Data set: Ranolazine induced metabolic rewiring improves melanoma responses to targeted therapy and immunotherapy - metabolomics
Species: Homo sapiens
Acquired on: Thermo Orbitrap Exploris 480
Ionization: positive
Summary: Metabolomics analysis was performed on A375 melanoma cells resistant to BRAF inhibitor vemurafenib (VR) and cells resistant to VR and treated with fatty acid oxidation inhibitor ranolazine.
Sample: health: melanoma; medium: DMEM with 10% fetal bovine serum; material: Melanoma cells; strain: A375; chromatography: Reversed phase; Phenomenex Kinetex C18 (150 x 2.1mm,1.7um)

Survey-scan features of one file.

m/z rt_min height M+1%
94.546 4.10 1.3e5 -
151.096 4.10 4.0e4 -
227.408 4.11 1.2e5 -
114.558 4.11 3.8e4 -
83.039 4.11 5.7e4 -
114.517 4.11 5.2e4 -
300.261 4.12 4.0e4 -
101.509 4.13 3.8e4 -
298.246 4.13 4.4e4 -
360.152 4.14 3.8e4 -
100.014 4.14 4.3e4 -
227.983 4.14 3.7e4 -
321.987 4.15 1.3e5 -
144.982 4.15 7.3e5 -
112.520 4.15 7.5e4 -
138.480 4.15 4.9e4 -
93.004 4.15 1.1e5 -
123.964 4.15 3.9e4 -
301.474 4.16 1.5e5 -
113.517 4.16 9.9e4 -
185.117 4.17 3.9e4 -
183.988 4.18 4.3e4 -
376.176 4.18 3.8e4 -
94.003 4.19 6.6e4 -
190.993 4.20 9.1e4 -
111.055 4.20 3.7e4 -
270.215 4.20 4.5e4 -
183.988 4.20 4.3e4 -
177.055 4.20 4.3e4 -
148.953 4.20 4.0e4 -
119.528 4.20 4.0e4 -
189.980 4.21 7.5e4 -
227.409 4.21 1.1e5 -
578.914 4.22 5.3e4 -
112.520 4.23 5.6e4 -
102.010 4.24 4.9e4 -
183.988 4.24 4.7e4 -
154.086 4.24 3.8e4 -
99.512 4.24 4.2e5 -
241.607 4.24 3.7e4 -
171.102 4.25 5.0e4 -
113.096 4.25 3.7e4 -
165.091 4.26 4.2e4 -
99.512 4.27 4.5e5 -
171.101 4.27 5.0e4 -
185.117 4.27 4.8e4 -
199.988 4.28 2.0e5 -
227.410 4.28 8.7e4 -
289.966 4.31 4.3e4 -
159.102 4.31 3.7e4 -
171.101 4.33 5.7e4 -
403.219 4.33 5.5e4 -
195.102 4.33 3.9e4 -
270.142 4.34 3.9e4 -
225.221 4.37 3.8e4 -
185.117 4.37 4.4e4 -
284.259 4.38 4.0e4 -
113.547 4.41 4.4e4 -
185.117 4.42 4.2e4 -
88.023 4.43 4.4e4 -
185.117 4.44 4.3e4 -
171.102 4.44 5.6e4 -
159.102 4.45 4.6e4 -
99.014 4.46 1.8e5 -
227.410 4.48 7.7e4 -
171.102 4.48 7.2e4 -
156.066 4.48 4.9e4 -
88.023 4.49 5.4e4 -
185.117 4.49 4.8e4 -
152.070 4.50 3.8e4 -
185.117 4.51 4.7e4 -
110.521 4.52 1.0e5 -
110.522 4.55 1.2e5 -
83.039 4.55 5.5e4 -
185.117 4.55 4.4e4 -
241.607 4.57 4.0e4 -
88.023 4.59 6.7e4 -
159.965 4.59 3.9e4 -
111.522 4.59 4.9e4 -
110.522 4.60 9.4e4 -
99.014 4.62 1.3e5 -
90.008 4.63 1.4e5 -
99.014 4.64 1.6e5 -
185.117 4.65 5.1e4 -
194.116 4.66 2.8e5 -
110.522 4.67 8.8e4 -
185.117 4.67 4.5e4 -
194.116 4.69 2.9e5 -
185.117 4.69 5.6e4 -
90.008 4.69 1.4e5 -
99.014 4.70 1.4e5 -
110.522 4.70 8.0e4 -
88.023 4.70 5.9e4 -
185.117 4.73 4.6e4 -
101.509 4.73 4.3e4 -
159.964 4.73 3.9e4 -
156.110 4.73 3.9e4 -
90.008 4.74 1.3e5 -
227.410 4.74 8.0e4 -
403.218 4.74 6.0e4 -
88.023 4.74 6.6e4 -
217.191 4.74 4.1e4 -
99.014 4.74 1.4e5 -
129.055 4.75 5.7e4 -
99.014 4.77 1.3e5 -
160.060 4.77 3.8e4 -
171.102 4.78 7.1e4 -
88.023 4.78 6.9e4 -
110.522 4.83 7.7e4 -
185.117 4.83 4.3e4 -
158.961 4.85 9.4e5 -
90.008 4.86 1.1e5 -
185.117 4.86 4.0e4 -
181.086 4.86 4.1e4 -
99.014 4.88 1.4e5 -
90.008 4.88 1.2e5 -
183.988 4.88 4.2e4 -
110.522 4.90 5.6e4 -
99.014 4.90 1.3e5 -
88.023 4.90 7.7e4 -
185.117 4.91 4.1e4 -
185.117 4.95 4.6e4 -
110.522 4.95 6.3e4 -
90.008 4.98 1.2e5 -
